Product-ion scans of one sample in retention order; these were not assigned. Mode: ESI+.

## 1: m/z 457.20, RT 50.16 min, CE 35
m_z <- c(440.30, 439.23, 438.56, 421.17, 395.12, 295.15, 209.01, 191.10, 173.19, 163.07, 150.96)
rel_int <- c(1488, 3313, 1107, 1282, 931, 686, 10000, 3940, 773, 548, 498)

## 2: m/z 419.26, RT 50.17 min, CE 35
m_z <- c(409.54, 406.48, 403.57, 402.01, 400.94, 398.97, 393.64, 384.07, 383.18, 378.18, 358.12, 356.23, 355.31, 353.77, 352.22, 338.11, 330.14, 315.21, 305.06, 271.16, 257.18, 255.78, 239.01, 238.35, 225.23, 221.04, 203.22, 143.09)
rel_int <- c(1467, 514, 535, 495, 10000, 521, 554, 824, 5728, 811, 869, 2379, 1794, 656, 662, 1248, 1235, 504, 627, 666, 1702, 505, 5459, 793, 589, 4717, 983, 1188)

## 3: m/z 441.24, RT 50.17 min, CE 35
m_z <- c(432.76, 423.25, 411.34, 397.17, 355.20, 321.21, 279.16, 261.09, 203.02)
rel_int <- c(425, 1031, 506, 2769, 465, 632, 7334, 10000, 9155)

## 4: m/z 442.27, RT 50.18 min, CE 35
m_z <- c(433.45, 424.64, 398.29, 367.92, 322.21, 294.93, 292.88, 292.25, 280.33, 279.26, 276.90, 262.94, 262.19, 261.27, 258.93, 245.11, 240.86, 222.95, 216.81, 204.09, 203.04, 162.80, 132.96)
rel_int <- c(938, 3904, 653, 730, 431, 10000, 5024, 573, 2416, 1009, 1163, 411, 4080, 941, 5591, 620, 1426, 479, 1040, 736, 3093, 1661, 575)

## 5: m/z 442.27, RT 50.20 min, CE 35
m_z <- c(432.60, 424.45, 398.34, 367.96, 294.96, 292.79, 280.20, 279.22, 276.97, 262.30, 261.12, 258.80, 245.01, 240.96, 226.62, 216.79, 204.06, 203.03, 162.87, 144.94, 132.91)
rel_int <- c(490, 2815, 548, 542, 10000, 5522, 1182, 956, 1523, 2766, 649, 5049, 524, 1353, 530, 801, 714, 1578, 2162, 645, 546)

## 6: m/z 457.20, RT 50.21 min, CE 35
m_z <- c(447.80, 438.97, 425.09, 421.05, 413.35, 399.22, 373.24, 359.42, 355.43, 295.40, 259.01, 209.06, 191.18, 190.55, 173.12)
rel_int <- c(1306, 4731, 570, 889, 419, 1046, 425, 412, 530, 522, 587, 10000, 4722, 1624, 663)

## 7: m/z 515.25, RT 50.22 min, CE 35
m_z <- c(505.98, 497.11, 488.84, 486.69, 483.01, 479.21, 471.27, 460.70, 441.11, 389.05, 386.25, 351.43, 347.34, 307.02, 289.14, 283.13, 266.97, 249.12, 240.18, 209.03, 191.06, 173.13)
rel_int <- c(540, 2454, 1290, 465, 484, 5977, 1945, 1213, 1024, 2000, 583, 1003, 767, 1937, 1477, 2347, 437, 1071, 402, 9541, 10000, 2754)

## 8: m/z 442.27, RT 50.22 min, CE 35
m_z <- c(425.36, 415.49, 413.01, 399.29, 384.05, 352.25, 349.34, 337.17, 313.15, 303.47, 295.90, 294.87, 293.88, 292.79, 281.24, 277.87, 276.90, 264.05, 263.07, 261.00, 259.88, 258.88, 241.87, 240.96, 203.09, 162.83, 132.83, 127.78)
rel_int <- c(10000, 901, 529, 1311, 646, 725, 563, 727, 606, 616, 8589, 6636, 2607, 1632, 1082, 945, 982, 606, 761, 1093, 3469, 3552, 2286, 1052, 1396, 2026, 498, 601)

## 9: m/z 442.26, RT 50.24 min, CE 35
m_z <- c(424.95, 424.21, 398.23, 355.90, 294.92, 292.78, 280.27, 276.99, 262.32, 261.10, 258.95, 240.88, 216.94, 204.03, 203.00, 180.67, 162.78, 144.92)
rel_int <- c(1470, 1344, 615, 569, 10000, 3809, 509, 1050, 1844, 436, 4216, 1470, 558, 486, 1168, 405, 2303, 885)

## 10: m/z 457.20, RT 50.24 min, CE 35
m_z <- c(439.06, 397.56, 394.48, 378.33, 369.31, 365.22, 337.39, 325.09, 322.99, 321.55, 313.01, 295.19, 293.15, 209.07, 193.19, 191.06, 189.28, 172.82, 166.92, 163.04, 151.13, 144.77)
rel_int <- c(4988, 863, 468, 720, 659, 710, 508, 726, 481, 1226, 554, 812, 598, 10000, 409, 2612, 503, 560, 614, 442, 480, 432)

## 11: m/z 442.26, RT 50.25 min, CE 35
m_z <- c(425.40, 424.73, 414.75, 397.08, 389.42, 368.85, 327.30, 310.97, 297.32, 295.95, 294.99, 293.82, 292.81, 281.14, 279.23, 277.26, 263.81, 263.12, 259.92, 258.91, 241.91, 240.63, 217.96, 205.15, 204.02, 194.05, 162.75, 132.98)
rel_int <- c(9053, 1011, 735, 1072, 1317, 653, 1206, 1040, 698, 9233, 10000, 5479, 2249, 1423, 665, 1163, 1771, 1370, 4333, 3733, 1492, 690, 892, 747, 957, 661, 671, 960)

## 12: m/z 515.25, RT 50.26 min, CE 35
m_z <- c(498.16, 497.24, 483.43, 479.67, 479.01, 471.24, 469.22, 455.38, 435.80, 432.91, 421.15, 415.31, 398.73, 395.14, 368.30, 353.29, 352.09, 325.52, 306.99, 288.48, 270.87, 256.18, 208.95, 190.99, 173.18)
rel_int <- c(649, 6235, 547, 1497, 10000, 1666, 747, 988, 827, 651, 415, 614, 1002, 429, 827, 515, 496, 516, 1273, 1157, 447, 474, 4346, 3167, 1489)

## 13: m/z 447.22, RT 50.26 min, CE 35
m_z <- c(429.31, 335.05, 315.23, 275.16, 245.01, 215.07)
rel_int <- c(696, 10000, 5117, 4521, 1376, 1072)

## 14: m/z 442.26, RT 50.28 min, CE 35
m_z <- c(426.20, 425.56, 424.95, 412.92, 399.34, 296.05, 295.12, 293.85, 292.89, 281.15, 278.05, 277.06, 263.01, 259.98, 258.85, 241.74, 240.88, 227.09, 223.99, 223.01, 216.99, 202.94, 163.95, 162.96, 151.52, 145.90, 144.91, 132.99)
rel_int <- c(510, 5488, 1763, 590, 609, 10000, 7808, 7188, 2024, 583, 979, 1064, 1503, 4480, 5024, 609, 1403, 755, 687, 523, 527, 503, 1061, 1726, 533, 1868, 1228, 1039)

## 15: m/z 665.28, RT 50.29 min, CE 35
m_z <- c(647.18, 633.11, 615.28)
rel_int <- c(10000, 832, 1428)

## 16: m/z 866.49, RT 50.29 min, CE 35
m_z <- c(848.04, 834.18, 826.13, 823.36, 812.41, 776.62, 718.37, 644.12, 536.47, 481.86, 285.12)
rel_int <- c(2263, 3765, 5679, 2267, 2079, 3433, 7056, 10000, 6133, 8652, 9004)

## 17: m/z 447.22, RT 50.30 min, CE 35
m_z <- c(429.25, 336.02, 335.06, 317.11, 315.23, 275.07, 244.95)
rel_int <- c(663, 607, 10000, 406, 5532, 4153, 1223)

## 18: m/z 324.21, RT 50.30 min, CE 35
m_z <- c(268.09)
rel_int <- c(10000)

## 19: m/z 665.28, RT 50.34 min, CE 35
m_z <- c(647.13, 633.36, 615.20)
rel_int <- c(10000, 887, 1283)

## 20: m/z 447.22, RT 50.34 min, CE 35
m_z <- c(335.10, 317.04, 315.25, 313.23, 275.14, 245.04)
rel_int <- c(10000, 587, 4124, 463, 4580, 1185)

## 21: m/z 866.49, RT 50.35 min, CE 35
m_z <- c(847.95, 830.49, 822.31, 812.15, 803.41, 770.25, 750.36, 732.29, 675.92, 675.16, 652.91, 467.85, 424.15)
rel_int <- c(3789, 2084, 2224, 2510, 6011, 2769, 2225, 2590, 2369, 6826, 10000, 1881, 2654)

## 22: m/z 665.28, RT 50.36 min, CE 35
m_z <- c(648.20, 634.14, 616.32)
rel_int <- c(10000, 626, 771)

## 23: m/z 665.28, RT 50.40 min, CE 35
m_z <- c(647.10, 633.11, 615.31)
rel_int <- c(10000, 543, 1128)

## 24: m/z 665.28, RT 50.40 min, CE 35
m_z <- c(648.18, 647.56, 616.32)
rel_int <- c(10000, 976, 1470)

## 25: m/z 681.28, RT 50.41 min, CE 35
m_z <- c(663.19, 648.86, 645.06, 631.24, 630.54, 524.24, 511.90, 337.09, 319.19, 301.20, 259.06)
rel_int <- c(7397, 2246, 7568, 1039, 533, 427, 480, 9233, 10000, 5835, 776)

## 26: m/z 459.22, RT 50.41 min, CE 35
m_z <- c(446.63, 441.77, 440.95, 423.25, 416.91, 414.99, 405.23, 387.12, 385.07, 345.13, 336.73, 309.26, 279.20, 273.84, 252.95, 210.99, 207.04, 192.90, 175.09, 135.00, 132.96)
rel_int <- c(709, 507, 2520, 2571, 531, 779, 701, 448, 679, 443, 566, 3003, 864, 525, 727, 10000, 650, 3982, 2122, 1017, 643)

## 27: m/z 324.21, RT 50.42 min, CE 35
m_z <- c(268.12)
rel_int <- c(10000)

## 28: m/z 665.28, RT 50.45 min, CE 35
m_z <- c(648.28, 647.65, 634.30, 616.19)
rel_int <- c(10000, 1521, 420, 967)

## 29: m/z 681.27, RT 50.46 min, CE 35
m_z <- c(663.16, 649.32, 648.26, 645.03, 631.52, 630.81, 347.33, 337.12, 319.18, 301.16, 283.03, 259.03, 227.09)
rel_int <- c(10000, 2189, 453, 4915, 952, 1036, 480, 7754, 7637, 4414, 472, 1887, 503)

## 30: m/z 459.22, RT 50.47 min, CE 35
m_z <- c(444.64, 441.04, 440.32, 423.08, 397.05, 371.22, 311.12, 309.34, 211.10, 193.02, 175.10, 134.97, 133.00)
rel_int <- c(452, 3396, 1226, 2356, 506, 539, 659, 2477, 10000, 2908, 1898, 1255, 957)

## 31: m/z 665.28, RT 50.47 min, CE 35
m_z <- c(649.10, 635.34, 617.19)
rel_int <- c(10000, 1823, 1288)

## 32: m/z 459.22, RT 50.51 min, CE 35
m_z <- c(445.02, 441.37, 440.76, 424.00, 423.14, 415.31, 397.07, 394.87, 371.21, 325.10, 309.08, 269.16, 213.11, 211.18, 193.03, 175.12, 134.97)
rel_int <- c(500, 1705, 860, 1013, 2415, 912, 711, 685, 403, 519, 797, 543, 415, 10000, 3730, 2266, 731)

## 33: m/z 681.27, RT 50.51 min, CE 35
m_z <- c(663.19, 651.51, 649.20, 645.18, 637.31, 631.17, 623.02, 621.20, 553.26, 523.46, 511.81, 337.09, 336.46, 319.11, 305.19, 301.17, 259.10, 241.11, 227.24, 199.89)
rel_int <- c(9985, 1257, 3801, 10000, 861, 1823, 421, 565, 606, 516, 492, 9619, 1161, 9365, 548, 4998, 1026, 631, 456, 767)

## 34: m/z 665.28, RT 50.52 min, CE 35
m_z <- c(650.18, 649.14, 635.24, 631.25, 627.18, 617.27, 520.77, 510.11, 317.00)
rel_int <- c(404, 10000, 2169, 469, 426, 1383, 514, 425, 625)

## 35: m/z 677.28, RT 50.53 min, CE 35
m_z <- c(659.15, 645.34, 641.31, 637.62, 627.01, 520.08, 381.05, 372.40, 357.36)
rel_int <- c(10000, 1442, 911, 969, 1346, 549, 415, 500, 874)

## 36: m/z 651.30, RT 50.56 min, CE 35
m_z <- c(633.31, 619.24, 615.19, 601.28, 494.23, 436.26)
rel_int <- c(1140, 3140, 2482, 543, 10000, 501)

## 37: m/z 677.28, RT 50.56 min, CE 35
m_z <- c(659.06, 645.17, 627.21)
rel_int <- c(10000, 1647, 949)

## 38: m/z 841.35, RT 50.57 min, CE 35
m_z <- c(833.98, 822.63, 809.98, 809.14, 805.13, 722.72, 711.60, 696.68, 688.23, 678.79, 669.20, 661.26, 651.82, 629.16, 626.30, 613.09, 593.28, 514.30, 508.16, 382.28, 371.32, 367.30)
rel_int <- c(1024, 10000, 4807, 1074, 6714, 541, 2087, 894, 684, 2825, 1033, 754, 1316, 755, 2125, 1598, 3889, 1030, 3411, 1877, 3230, 893)

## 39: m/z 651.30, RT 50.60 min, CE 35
m_z <- c(633.16, 619.29, 615.24, 601.12, 591.12, 494.27)
rel_int <- c(1476, 2854, 1417, 783, 417, 10000)

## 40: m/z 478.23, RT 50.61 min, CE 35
m_z <- c(460.22, 459.45, 443.01, 435.14, 425.04, 407.24, 381.11, 363.15, 320.99, 316.35, 303.17, 262.77, 248.85, 245.17, 230.86, 213.02, 195.01, 176.98)
rel_int <- c(1172, 627, 8672, 468, 5649, 4270, 1215, 710, 525, 410, 2590, 622, 4456, 560, 3362, 667, 10000, 637)

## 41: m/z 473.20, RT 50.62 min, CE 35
m_z <- c(464.41, 456.49, 455.09, 447.73, 446.01, 437.25, 436.53, 427.05, 423.23, 411.34, 410.14, 384.13, 374.92, 370.93, 365.68, 352.20, 317.39, 302.92, 278.07, 242.80, 230.71, 229.83, 224.77, 206.96, 165.12, 162.99, 150.97, 147.14)
rel_int <- c(2258, 3877, 10000, 2031, 2263, 4253, 1891, 3501, 2079, 7446, 1295, 2233, 1851, 1505, 3899, 2864, 3184, 2379, 3889, 1293, 1958, 3203, 3547, 1826, 1403, 1987, 1301, 3162)

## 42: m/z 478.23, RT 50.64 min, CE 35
m_z <- c(461.13, 460.16, 443.13, 442.39, 435.11, 424.94, 407.22, 381.24, 321.03, 303.12, 284.78, 248.88, 230.94, 213.01, 195.05, 177.11, 134.93)
rel_int <- c(454, 782, 7456, 2561, 693, 7578, 4980, 1990, 468, 1484, 558, 6177, 5586, 566, 10000, 870, 541)

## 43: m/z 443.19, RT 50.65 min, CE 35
m_z <- c(426.21, 425.23, 423.95, 415.23, 407.14, 399.24, 397.16, 395.26, 384.88, 381.39, 370.99, 369.05, 354.73, 336.96, 330.30, 326.82, 299.11, 295.20, 294.13, 291.01, 284.32, 280.98, 279.33, 272.46, 265.29, 235.59, 210.97, 165.08)
rel_int <- c(2844, 10000, 1508, 1534, 3923, 3306, 4661, 1130, 1769, 1285, 1176, 2450, 1235, 2233, 862, 1984, 832, 793, 1274, 1132, 1558, 2472, 1449, 2251, 931, 2957, 1122, 1283)

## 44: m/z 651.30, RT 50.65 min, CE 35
m_z <- c(633.12, 619.21, 615.24, 601.26, 591.22, 494.19, 436.19)
rel_int <- c(1482, 3496, 1742, 832, 488, 10000, 433)

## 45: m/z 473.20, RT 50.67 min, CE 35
m_z <- c(456.18, 455.29, 454.62, 453.45, 441.17, 436.96, 429.97, 428.91, 413.33, 392.87, 390.94, 388.97, 379.51, 373.49, 318.92, 311.14, 281.36, 279.95, 279.13, 272.15, 270.44, 249.32, 235.02, 230.99, 225.06, 207.20, 178.94, 148.99)
rel_int <- c(1782, 10000, 3391, 847, 1227, 1674, 2046, 757, 1205, 1076, 1211, 1509, 2012, 878, 726, 2209, 581, 692, 1242, 2028, 1378, 831, 1136, 559, 1552, 1152, 850, 1124)

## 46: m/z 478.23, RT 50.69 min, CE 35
m_z <- c(460.49, 442.98, 442.08, 424.98, 423.75, 407.24, 381.06, 363.15, 320.99, 303.12, 285.22, 248.87, 231.00, 212.83, 195.04, 176.97)
rel_int <- c(447, 10000, 1340, 7017, 578, 3455, 2053, 703, 1465, 1482, 642, 8462, 5488, 691, 8833, 1322)

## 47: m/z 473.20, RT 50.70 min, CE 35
m_z <- c(459.78, 455.25, 453.94, 449.39, 446.20, 445.45, 441.02, 437.19, 429.38, 427.28, 414.79, 401.35, 369.40, 359.85, 353.16, 339.19, 336.80, 327.61, 315.07, 309.52, 293.28, 276.96, 263.24, 243.08, 225.05, 207.22, 189.04, 165.29)
rel_int <- c(5273, 10000, 5063, 1334, 2367, 2654, 8149, 2421, 1122, 3455, 1514, 1934, 1392, 2773, 2971, 2776, 1445, 1598, 5190, 1941, 1206, 1930, 2076, 1952, 9683, 3386, 2942, 3027)

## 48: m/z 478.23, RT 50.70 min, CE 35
m_z <- c(461.00, 458.39, 457.17, 443.99, 443.29, 435.23, 426.01, 424.89, 419.59, 408.20, 382.18, 347.14, 338.09, 335.26, 322.11, 317.21, 307.57, 304.17, 262.47, 258.33, 250.01, 249.03, 231.82, 230.86, 213.97, 195.90, 194.96, 135.10)
rel_int <- c(1466, 607, 447, 10000, 1552, 5229, 5791, 758, 544, 3560, 1108, 597, 457, 779, 682, 461, 436, 1132, 434, 436, 5020, 3594, 3496, 3604, 900, 4636, 3899, 449)

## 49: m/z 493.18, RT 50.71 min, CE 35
m_z <- c(475.22, 449.22, 331.13, 313.09)
rel_int <- c(1663, 417, 10000, 1503)

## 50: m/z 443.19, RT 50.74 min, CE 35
m_z <- c(426.44, 425.21, 424.06, 415.29, 412.39, 407.24, 399.22, 397.28, 384.00, 381.31, 379.33, 371.48, 370.01, 368.96, 359.16, 349.29, 320.63, 303.06, 299.13, 284.86, 282.29, 269.02, 255.47, 236.93, 227.02, 222.95, 195.09, 127.08)
rel_int <- c(488, 10000, 627, 598, 984, 993, 535, 1958, 702, 1652, 507, 872, 901, 649, 650, 1771, 1875, 800, 1752, 797, 760, 695, 1057, 831, 949, 1078, 597, 621)

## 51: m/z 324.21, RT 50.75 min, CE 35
m_z <- c(268.10)
rel_int <- c(10000)

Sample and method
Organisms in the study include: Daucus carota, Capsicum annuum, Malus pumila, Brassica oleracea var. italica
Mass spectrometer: LTQ-FT (Thermo Fisher Scientific)
Run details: organism: Cucurbita maxima; tissue: fruit; isolate: KDRI2022_SE62_KP014
Data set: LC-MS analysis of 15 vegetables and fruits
